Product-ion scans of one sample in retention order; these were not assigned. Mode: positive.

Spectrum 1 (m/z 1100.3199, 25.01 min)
pic 267.1665 / 53; pic 491.6720 / 89; pic 547.5087 / 95; pic 618.3504 / 31; pic 667.2350 / 37; pic 673.4575 / 50; pic 674.5191 / 82; pic 688.7930 / 78; pic 731.5068 / 297; pic 732.4191 / 418;
pic 793.9364 / 73; pic 803.5350 / 53; pic 916.9552 / 250; pic 960.3890 / 121; pic 1010.8823 / 59; pic 1040.8521 / 999; pic 1041.8315 / 642; pic 1044.2028 / 102; pic 1051.1322 / 133; pic 1061.9775 / 145;
pic 1064.3158 / 78; pic 1065.1458 / 74; pic 1075.1027 / 310; pic 1076.9952 / 165; pic 1077.9558 / 58; pic 1083.2279 / 120

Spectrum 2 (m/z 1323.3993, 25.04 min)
pic 149.0450 / 43; pic 163.0611 / 52; pic 207.0696 / 68; pic 223.0641 / 122; pic 225.0448 / 40; pic 237.0800 / 999; pic 238.0811 / 173; pic 239.0772 / 102; pic 311.0987 / 51

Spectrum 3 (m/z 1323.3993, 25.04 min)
pic 149.0456 / 31; pic 163.0611 / 44; pic 207.0694 / 55; pic 223.0644 / 122; pic 225.0436 / 42; pic 237.0800 / 999; pic 238.0801 / 169; pic 281.0533 / 41; pic 311.0993 / 56

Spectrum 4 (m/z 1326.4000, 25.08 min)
pic 90.0482 / 46; pic 107.9033 / 49; pic 120.0575 / 48; pic 125.9246 / 41; pic 132.8842 / 52; pic 207.0712 / 61; pic 223.0618 / 61; pic 237.0797 / 999; pic 238.0806 / 261; pic 239.0770 / 226;
pic 281.2037 / 41; pic 341.2392 / 43; pic 355.0578 / 47; pic 426.7546 / 47; pic 485.6588 / 49; pic 491.3198 / 46; pic 662.4438 / 48; pic 675.9048 / 43; pic 768.2570 / 49; pic 1046.6708 / 45;
pic 1061.5194 / 48; pic 1147.2104 / 42

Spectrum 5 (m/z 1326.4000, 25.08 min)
pic 1055.3472 / 46; pic 1275.5879 / 50; pic 1276.6262 / 335; pic 1277.3796 / 999

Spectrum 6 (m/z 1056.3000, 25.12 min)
pic 221.1163 / 36; pic 222.1801 / 30; pic 267.0612 / 46; pic 268.6989 / 81; pic 281.1086 / 377; pic 282.0759 / 204; pic 283.1089 / 138; pic 299.0078 / 55; pic 325.0308 / 78; pic 341.1076 / 183;
pic 342.1130 / 40; pic 354.1477 / 52; pic 355.1877 / 999; pic 356.0686 / 487; pic 357.0557 / 402; pic 359.1175 / 46; pic 361.0948 / 122; pic 415.1100 / 77; pic 417.1707 / 36; pic 429.1586 / 578;
pic 430.1110 / 290; pic 431.1237 / 264; pic 503.1085 / 391; pic 504.1599 / 329; pic 505.2133 / 298; pic 577.1967 / 78; pic 578.2062 / 46; pic 579.2684 / 123; pic 743.3314 / 32; pic 865.7632 / 39;
pic 1037.5623 / 89; pic 1038.6749 / 194; pic 1039.3931 / 476

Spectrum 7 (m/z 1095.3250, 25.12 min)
pic 357.3043 / 235; pic 386.6997 / 217; pic 449.8566 / 173; pic 465.7769 / 79; pic 750.6182 / 231; pic 751.6030 / 308; pic 753.4862 / 104; pic 759.6990 / 393; pic 762.6321 / 238; pic 867.8059 / 187;
pic 880.8333 / 45; pic 908.3900 / 201; pic 926.8789 / 205; pic 956.6382 / 146; pic 960.7913 / 240; pic 966.4194 / 420; pic 979.5387 / 320; pic 1011.5511 / 495; pic 1014.7461 / 162; pic 1022.6957 / 176;
pic 1028.7573 / 629; pic 1033.6392 / 119; pic 1036.4045 / 212; pic 1037.1797 / 88; pic 1037.9269 / 926; pic 1047.8403 / 284; pic 1065.6392 / 999; pic 1075.0098 / 300; pic 1075.7063 / 665; pic 1077.0055 / 304;
pic 1077.8470 / 487; pic 1078.8881 / 916; pic 1079.7231 / 232

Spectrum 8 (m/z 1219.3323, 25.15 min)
pic 149.0454 / 65; pic 155.1701 / 43; pic 171.8639 / 48; pic 202.1524 / 39; pic 223.0632 / 104; pic 237.0798 / 999; pic 238.0803 / 180; pic 239.0759 / 135; pic 251.1010 / 48; pic 268.1354 / 45;
pic 355.0702 / 57; pic 366.9865 / 50; pic 367.6584 / 44; pic 435.2226 / 50; pic 491.2489 / 49; pic 669.8369 / 53; pic 696.3901 / 50; pic 1147.6211 / 47

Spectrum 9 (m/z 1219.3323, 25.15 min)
pic 268.8338 / 127; pic 281.0261 / 230; pic 311.1211 / 559; pic 312.1203 / 227; pic 313.1656 / 123; pic 326.9290 / 181; pic 341.0896 / 302; pic 342.9674 / 218; pic 355.0816 / 999; pic 356.1065 / 306;
pic 357.0851 / 323; pic 371.1277 / 335; pic 385.1185 / 123; pic 386.2691 / 154; pic 387.0880 / 174; pic 415.1847 / 123; pic 429.0228 / 732; pic 430.1754 / 236; pic 431.2652 / 159; pic 445.0288 / 240;
pic 459.2403 / 141; pic 460.3626 / 122; pic 503.1158 / 399; pic 504.1419 / 159; pic 505.0734 / 242; pic 607.1723 / 289; pic 608.2791 / 137; pic 609.3238 / 226; pic 683.2354 / 303; pic 756.2973 / 186;
pic 757.3555 / 209; pic 831.3001 / 142; pic 1178.8312 / 129; pic 1186.5051 / 181; pic 1187.4237 / 589; pic 1188.3356 / 395

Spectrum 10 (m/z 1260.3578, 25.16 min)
pic 617.4486 / 144; pic 631.4670 / 82; pic 745.8083 / 55; pic 754.6451 / 95; pic 799.9921 / 78; pic 817.4052 / 121; pic 910.0499 / 58; pic 945.6732 / 266; pic 1053.4628 / 161; pic 1068.4586 / 146;
pic 1072.2898 / 159; pic 1080.9844 / 42; pic 1100.9584 / 155; pic 1105.6196 / 117; pic 1118.1614 / 41; pic 1126.3489 / 380; pic 1159.9841 / 71; pic 1161.9761 / 175; pic 1164.0292 / 108; pic 1175.9210 / 224;
pic 1185.7029 / 359; pic 1187.5192 / 470; pic 1199.8494 / 50; pic 1200.7043 / 221; pic 1201.4583 / 115; pic 1202.0665 / 86; pic 1204.0842 / 257; pic 1208.0902 / 194; pic 1209.8195 / 81; pic 1211.4209 / 231;
pic 1213.0856 / 55; pic 1213.8735 / 225; pic 1231.3845 / 430; pic 1243.0676 / 540; pic 1244.0712 / 999; pic 1252.1180 / 503

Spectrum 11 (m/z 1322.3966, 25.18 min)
pic 163.0622 / 41; pic 190.9289 / 42; pic 203.8177 / 37; pic 223.0638 / 112; pic 237.0799 / 999; pic 238.0801 / 214; pic 311.1000 / 73; pic 377.8483 / 40; pic 395.0944 / 36; pic 426.3011 / 43;
pic 448.4533 / 37; pic 462.3134 / 43; pic 463.0344 / 53; pic 465.5457 / 41; pic 498.0467 / 42; pic 511.7975 / 34; pic 524.7724 / 41; pic 698.5462 / 44; pic 780.3701 / 48; pic 871.6754 / 46;
pic 1069.8929 / 37; pic 1127.4429 / 39

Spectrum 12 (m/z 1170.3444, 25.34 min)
pic 407.3354 / 673; pic 408.2275 / 305; pic 919.5975 / 860; pic 1021.5388 / 168; pic 1065.9690 / 169; pic 1115.8458 / 192; pic 1118.0980 / 343; pic 1131.9425 / 170; pic 1152.9716 / 999; pic 1153.9412 / 217

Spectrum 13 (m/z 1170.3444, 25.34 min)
pic 519.1987 / 999; pic 1107.3903 / 286; pic 1113.8527 / 173; pic 1147.0922 / 97; pic 1151.9274 / 706; pic 1153.3149 / 70

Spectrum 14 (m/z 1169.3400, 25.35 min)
pic 309.1652 / 59; pic 337.7491 / 32; pic 353.4092 / 98; pic 485.4569 / 90; pic 519.4106 / 117; pic 579.8668 / 122; pic 625.6530 / 91; pic 673.5690 / 202; pic 785.5322 / 45; pic 799.6442 / 161;
pic 847.5840 / 221; pic 895.0934 / 67; pic 916.7311 / 156; pic 939.1444 / 78; pic 970.9352 / 78; pic 1010.1041 / 73; pic 1019.0753 / 98; pic 1025.7181 / 117; pic 1048.5758 / 236; pic 1057.8387 / 233;
pic 1085.0156 / 267; pic 1101.6599 / 146; pic 1109.9423 / 134; pic 1110.8494 / 115; pic 1113.9102 / 340; pic 1116.9619 / 106; pic 1120.3713 / 41; pic 1135.0015 / 190; pic 1149.3486 / 113; pic 1152.0405 / 999;
pic 1160.1099 / 147

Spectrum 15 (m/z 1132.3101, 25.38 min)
pic 267.0240 / 184; pic 267.9276 / 114; pic 269.0319 / 142; pic 281.0465 / 298; pic 282.0695 / 157; pic 283.0063 / 155; pic 284.0671 / 106; pic 285.0938 / 65; pic 286.0179 / 50; pic 296.1107 / 49;
pic 299.0580 / 76; pic 326.1465 / 82; pic 326.9803 / 115; pic 341.0836 / 239; pic 342.1178 / 155; pic 343.0544 / 177; pic 355.0584 / 929; pic 356.0403 / 707; pic 357.0266 / 852; pic 358.0786 / 224;
pic 359.1020 / 157; pic 361.0188 / 73; pic 429.0673 / 744; pic 430.0745 / 650; pic 431.0344 / 999; pic 432.0887 / 420; pic 433.0926 / 214; pic 503.1965 / 196; pic 504.1619 / 148; pic 505.1508 / 458;
pic 506.1374 / 97; pic 507.1277 / 93; pic 579.1521 / 91; pic 1099.2661 / 80; pic 1113.8284 / 103; pic 1115.1122 / 652

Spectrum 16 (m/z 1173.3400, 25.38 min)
pic 429.3494 / 228; pic 531.5108 / 999; pic 1085.5588 / 425; pic 1113.3253 / 529

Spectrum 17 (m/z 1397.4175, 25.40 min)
pic 157.0621 / 33; pic 161.9033 / 34; pic 207.0701 / 63; pic 208.0717 / 39; pic 223.0647 / 138; pic 225.0453 / 46; pic 235.9826 / 41; pic 237.0798 / 999; pic 238.0810 / 200; pic 239.0769 / 90;
pic 293.2358 / 33; pic 355.0714 / 45; pic 400.2554 / 38; pic 576.2306 / 40; pic 700.1233 / 37; pic 1170.4309 / 40; pic 1182.5562 / 43

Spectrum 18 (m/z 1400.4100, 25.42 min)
pic 90.8940 / 56; pic 153.9724 / 68; pic 153.9901 / 56; pic 156.9466 / 56; pic 207.0695 / 107; pic 223.0650 / 108; pic 228.9948 / 51; pic 237.0799 / 999; pic 238.0806 / 278; pic 239.0770 / 245;
pic 313.0089 / 61; pic 338.3807 / 71; pic 377.4362 / 57; pic 480.1934 / 61; pic 753.9487 / 68; pic 1062.1595 / 64

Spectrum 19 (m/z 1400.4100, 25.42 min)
pic 1129.3735 / 41; pic 1349.8259 / 117; pic 1350.7423 / 275; pic 1351.3578 / 999

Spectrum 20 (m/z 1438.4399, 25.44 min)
pic 984.3813 / 251; pic 1004.6445 / 402; pic 1007.8339 / 373; pic 1033.6749 / 304; pic 1057.5577 / 497; pic 1058.9642 / 223; pic 1089.7612 / 768; pic 1137.9536 / 463; pic 1204.1385 / 383; pic 1230.2188 / 428;
pic 1252.8870 / 465; pic 1281.6628 / 517; pic 1306.9768 / 651; pic 1317.6324 / 340; pic 1354.0953 / 342; pic 1357.9742 / 505; pic 1370.0768 / 557; pic 1372.4058 / 304; pic 1377.9944 / 203; pic 1381.1748 / 633;
pic 1392.2437 / 999; pic 1393.9854 / 790; pic 1400.8224 / 410; pic 1411.3175 / 197; pic 1419.2463 / 133; pic 1420.2469 / 358; pic 1421.0524 / 170

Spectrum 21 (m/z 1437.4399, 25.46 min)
pic 547.7672 / 193; pic 586.5215 / 255; pic 693.1907 / 182; pic 736.6875 / 292; pic 740.9681 / 206; pic 811.7970 / 516; pic 1035.8368 / 434; pic 1043.3341 / 161; pic 1075.9446 / 411; pic 1101.6246 / 332;
pic 1103.8850 / 194; pic 1109.9376 / 622; pic 1116.8867 / 169; pic 1153.6132 / 372; pic 1261.9807 / 450; pic 1290.3097 / 346; pic 1300.4634 / 517; pic 1301.0914 / 152; pic 1326.8971 / 374; pic 1342.5779 / 348;
pic 1343.3130 / 278; pic 1352.1726 / 409; pic 1352.9716 / 298; pic 1369.9800 / 395; pic 1371.2184 / 647; pic 1375.9098 / 229; pic 1377.7899 / 872; pic 1378.6553 / 602; pic 1393.9653 / 510; pic 1399.8157 / 220;
pic 1401.9104 / 357; pic 1402.9437 / 167; pic 1412.8970 / 647; pic 1419.7482 / 999; pic 1421.0406 / 967; pic 1429.5718 / 836

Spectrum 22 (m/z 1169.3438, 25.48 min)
pic 519.2028 / 393; pic 649.9195 / 137; pic 781.4747 / 237; pic 835.2531 / 432; pic 863.6361 / 322; pic 1079.7992 / 598; pic 1091.7267 / 672; pic 1093.5490 / 749; pic 1095.3104 / 283; pic 1109.6295 / 999;
pic 1111.7306 / 491; pic 1113.8000 / 425; pic 1133.6582 / 623; pic 1150.9958 / 331

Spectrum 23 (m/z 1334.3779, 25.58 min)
pic 655.8957 / 553; pic 697.4919 / 395; pic 876.8074 / 332; pic 923.7361 / 146; pic 977.4758 / 163; pic 994.3802 / 162; pic 1000.5740 / 204; pic 1012.2178 / 183; pic 1021.8995 / 212; pic 1073.5674 / 201;
pic 1077.7540 / 315; pic 1090.8137 / 282; pic 1099.3950 / 145; pic 1105.8945 / 211; pic 1108.4186 / 178; pic 1112.2302 / 168; pic 1124.6610 / 161; pic 1165.6399 / 203; pic 1175.3865 / 212; pic 1184.1720 / 184;
pic 1201.5669 / 310; pic 1215.7990 / 163; pic 1241.1550 / 191; pic 1246.7267 / 298; pic 1249.4351 / 693; pic 1250.2549 / 281; pic 1259.6418 / 422; pic 1270.7472 / 382; pic 1276.1833 / 999; pic 1279.0681 / 286;
pic 1282.0479 / 271; pic 1284.0482 / 358; pic 1294.9604 / 149; pic 1296.9037 / 473; pic 1315.7737 / 822; pic 1316.9473 / 462

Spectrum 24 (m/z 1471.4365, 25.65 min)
pic 149.0455 / 50; pic 163.0608 / 67; pic 207.0694 / 67; pic 209.1996 / 51; pic 221.0859 / 51; pic 223.0645 / 124; pic 225.0452 / 40; pic 237.0799 / 999; pic 238.0807 / 183; pic 239.0765 / 87;
pic 281.0504 / 41; pic 299.0598 / 31; pic 311.1002 / 53; pic 985.3428 / 31

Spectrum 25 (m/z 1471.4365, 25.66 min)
pic 1200.4486 / 46; pic 1201.3774 / 70; pic 1421.6337 / 157; pic 1422.6140 / 729; pic 1423.4210 / 999

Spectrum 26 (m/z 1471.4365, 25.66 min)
pic 149.0454 / 49; pic 163.0605 / 46; pic 207.0327 / 41; pic 207.0696 / 70; pic 223.0645 / 125; pic 225.0447 / 41; pic 237.0800 / 999; pic 238.0809 / 141; pic 281.0511 / 40; pic 299.0627 / 35;
pic 311.0996 / 46

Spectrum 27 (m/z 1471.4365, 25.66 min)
pic 1199.3138 / 42; pic 1200.2568 / 85; pic 1420.6923 / 102; pic 1421.4832 / 524; pic 1422.3170 / 999

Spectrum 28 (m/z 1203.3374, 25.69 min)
pic 147.0656 / 273; pic 149.0452 / 782; pic 167.0561 / 109; pic 207.0332 / 235; pic 209.0124 / 74; pic 221.0848 / 979; pic 222.0853 / 159; pic 225.0434 / 717; pic 239.0957 / 340; pic 266.9991 / 201;
pic 267.9976 / 74; pic 281.0518 / 896; pic 282.0528 / 278; pic 283.0323 / 63; pic 285.0108 / 475; pic 286.0095 / 126; pic 299.0622 / 746; pic 300.0630 / 156; pic 324.9813 / 79; pic 326.9650 / 77;
pic 341.0187 / 999; pic 342.0181 / 280; pic 344.9778 / 189; pic 355.0704 / 774; pic 356.0708 / 320; pic 359.0294 / 484; pic 360.0295 / 201; pic 400.9857 / 162; pic 401.9831 / 107; pic 415.0373 / 332;
pic 416.0398 / 128; pic 418.9981 / 78; pic 429.0872 / 125; pic 430.0855 / 64; pic 810.4766 / 63; pic 861.0560 / 67

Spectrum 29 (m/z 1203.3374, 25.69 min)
pic 265.0185 / 48; pic 267.0757 / 69; pic 281.0506 / 370; pic 282.0214 / 141; pic 295.1495 / 41; pic 299.0303 / 68; pic 325.1205 / 84; pic 327.0502 / 35; pic 341.0162 / 279; pic 342.0049 / 113;
pic 355.0715 / 698; pic 356.0657 / 252; pic 359.0193 / 43; pic 360.0310 / 32; pic 369.1971 / 42; pic 415.1893 / 55; pic 429.0995 / 999; pic 430.0915 / 513; pic 503.0987 / 499; pic 504.0982 / 367;
pic 577.0455 / 37; pic 1170.3906 / 33; pic 1184.8134 / 44; pic 1186.1567 / 286

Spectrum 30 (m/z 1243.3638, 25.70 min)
pic 899.4666 / 153; pic 902.5571 / 211; pic 965.6023 / 93; pic 1042.0339 / 225; pic 1141.6809 / 78; pic 1153.3368 / 83; pic 1184.1677 / 127; pic 1185.4009 / 144; pic 1187.3163 / 114; pic 1198.0459 / 176;
pic 1206.9943 / 328; pic 1208.8827 / 144; pic 1213.9211 / 77; pic 1217.2092 / 412; pic 1226.1016 / 999; pic 1226.8822 / 350

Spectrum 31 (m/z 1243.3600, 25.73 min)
pic 631.6542 / 241; pic 844.5232 / 764; pic 898.6053 / 687; pic 924.8105 / 677; pic 988.6282 / 190; pic 1068.7098 / 554; pic 1183.6399 / 784; pic 1195.1500 / 999; pic 1207.2164 / 714; pic 1211.0037 / 970;
pic 1212.8213 / 183; pic 1214.8501 / 332; pic 1224.9752 / 342; pic 1226.0259 / 887; pic 1226.9854 / 190

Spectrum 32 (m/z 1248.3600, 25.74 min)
pic 506.2668 / 421; pic 720.4412 / 304; pic 765.8126 / 779; pic 1026.7601 / 352; pic 1082.8794 / 598; pic 1105.3444 / 829; pic 1116.7024 / 110; pic 1188.4547 / 999; pic 1199.3892 / 89; pic 1208.9771 / 763

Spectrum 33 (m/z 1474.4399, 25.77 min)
pic 1202.6984 / 32; pic 1203.4521 / 49; pic 1422.9160 / 36; pic 1423.7021 / 50; pic 1424.6720 / 523; pic 1425.4447 / 999

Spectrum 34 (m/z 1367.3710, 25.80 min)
pic 163.0608 / 71; pic 207.0677 / 93; pic 221.0846 / 56; pic 223.0647 / 115; pic 237.0801 / 999; pic 238.0807 / 178; pic 239.0784 / 89; pic 276.2057 / 38; pic 281.0544 / 53; pic 285.0094 / 61;
pic 341.0190 / 69; pic 360.0312 / 51; pic 362.9200 / 35; pic 524.9324 / 50; pic 857.8464 / 40; pic 1097.1027 / 42; pic 1189.7705 / 43

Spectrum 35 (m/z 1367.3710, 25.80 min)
pic 311.0593 / 504; pic 312.1446 / 166; pic 341.0444 / 308; pic 355.1624 / 632; pic 356.0401 / 141; pic 356.9966 / 116; pic 371.1299 / 181; pic 372.1007 / 147; pic 384.8849 / 93; pic 386.1345 / 94;
pic 387.2306 / 122; pic 417.0747 / 96; pic 429.1716 / 630; pic 430.1725 / 239; pic 431.2312 / 284; pic 445.1900 / 150; pic 446.2181 / 132; pic 460.2116 / 114; pic 503.1577 / 510; pic 504.1425 / 164;
pic 505.2023 / 93; pic 533.1489 / 100; pic 534.2875 / 124; pic 607.2329 / 89; pic 608.1425 / 84; pic 609.1915 / 99; pic 681.3949 / 200; pic 683.2979 / 247; pic 757.2478 / 184; pic 829.5156 / 131;
pic 904.2509 / 163; pic 905.3190 / 250; pic 979.0441 / 187; pic 1261.4930 / 153; pic 1335.2286 / 999; pic 1336.2435 / 181

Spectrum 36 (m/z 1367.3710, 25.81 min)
pic 139.1220 / 38; pic 142.9784 / 38; pic 158.9288 / 36; pic 223.0639 / 101; pic 225.0445 / 57; pic 237.0801 / 999; pic 238.0812 / 188; pic 257.1381 / 32; pic 297.8596 / 38; pic 311.1019 / 49;
pic 341.0155 / 56; pic 359.0334 / 41; pic 393.3531 / 38; pic 475.2405 / 38; pic 540.5458 / 31; pic 576.4863 / 40; pic 614.6278 / 36; pic 655.9197 / 54; pic 963.1508 / 39; pic 1210.3523 / 36

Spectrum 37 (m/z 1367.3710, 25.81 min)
pic 281.0749 / 239; pic 311.1542 / 907; pic 312.1627 / 216; pic 325.0750 / 211; pic 342.1788 / 235; pic 355.0344 / 914; pic 356.1825 / 425; pic 371.2257 / 246; pic 372.0991 / 172; pic 386.1688 / 169;
pic 429.0708 / 999; pic 430.0373 / 318; pic 445.1736 / 223; pic 446.1834 / 197; pic 459.0048 / 151; pic 460.1868 / 254; pic 503.0966 / 719; pic 504.0856 / 298; pic 532.9661 / 271; pic 578.2619 / 176;
pic 607.1158 / 176; pic 608.2162 / 202; pic 681.3011 / 198; pic 755.2084 / 184; pic 756.3965 / 180; pic 830.3008 / 463; pic 903.2788 / 228; pic 904.2854 / 369; pic 977.7084 / 172; pic 1052.3191 / 344;
pic 1112.3074 / 170; pic 1310.8611 / 320; pic 1318.3201 / 215; pic 1333.6703 / 237; pic 1334.3395 / 575; pic 1348.9580 / 203

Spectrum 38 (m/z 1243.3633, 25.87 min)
pic 647.7317 / 252; pic 751.0200 / 145; pic 880.0945 / 128; pic 903.7700 / 34; pic 1002.1025 / 155; pic 1052.5468 / 51; pic 1053.1803 / 87; pic 1054.3829 / 52; pic 1063.7366 / 100; pic 1080.0706 / 45;
pic 1129.6047 / 118; pic 1157.3658 / 256; pic 1160.2224 / 173; pic 1184.2373 / 38; pic 1185.1350 / 42; pic 1191.0920 / 88; pic 1206.9255 / 81; pic 1208.9406 / 114; pic 1213.8275 / 203; pic 1214.5221 / 156;
pic 1215.6484 / 180; pic 1226.0980 / 999; pic 1227.2135 / 104

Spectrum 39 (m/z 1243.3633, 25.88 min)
pic 349.3553 / 69; pic 492.9236 / 111; pic 579.3836 / 113; pic 657.3790 / 82; pic 839.0577 / 89; pic 853.6187 / 121; pic 899.6198 / 128; pic 910.8798 / 40; pic 923.7530 / 61; pic 959.8015 / 83;
pic 1057.8108 / 53; pic 1071.9685 / 124; pic 1075.1622 / 79; pic 1077.7312 / 38; pic 1085.2000 / 173; pic 1092.0494 / 42; pic 1110.8817 / 42; pic 1111.5159 / 105; pic 1126.8295 / 54; pic 1158.0577 / 166;
pic 1159.0051 / 104; pic 1161.3389 / 208; pic 1162.9756 / 41; pic 1183.1356 / 103; pic 1183.9775 / 103; pic 1197.4254 / 151; pic 1199.7228 / 68; pic 1207.0502 / 46; pic 1208.0752 / 30; pic 1212.9847 / 96;
pic 1215.7239 / 62; pic 1224.9363 / 999; pic 1225.9343 / 711; pic 1226.7958 / 154; pic 1241.7506 / 41

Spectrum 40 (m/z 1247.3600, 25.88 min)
pic 572.9780 / 128; pic 696.5984 / 274; pic 734.7855 / 462; pic 839.0167 / 95; pic 898.8021 / 348; pic 976.9570 / 188; pic 981.6280 / 298; pic 1059.0541 / 480; pic 1079.8982 / 659; pic 1081.8854 / 78;
pic 1105.0040 / 90; pic 1129.8013 / 439; pic 1161.7368 / 495; pic 1163.3080 / 403; pic 1187.9363 / 386; pic 1189.1521 / 523; pic 1189.9821 / 200; pic 1200.2015 / 354; pic 1201.8599 / 153; pic 1207.8149 / 191;
pic 1208.4952 / 331; pic 1209.8508 / 444; pic 1212.9767 / 751; pic 1229.0521 / 999; pic 1230.1927 / 368; pic 1235.2347 / 268

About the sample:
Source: Homo sapiens
Mass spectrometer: LTQ Velos ETD
Clinical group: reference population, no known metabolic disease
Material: cerebrospinal fluid
Method: LC-MS/MS lipidomics, positive mode
Dataset: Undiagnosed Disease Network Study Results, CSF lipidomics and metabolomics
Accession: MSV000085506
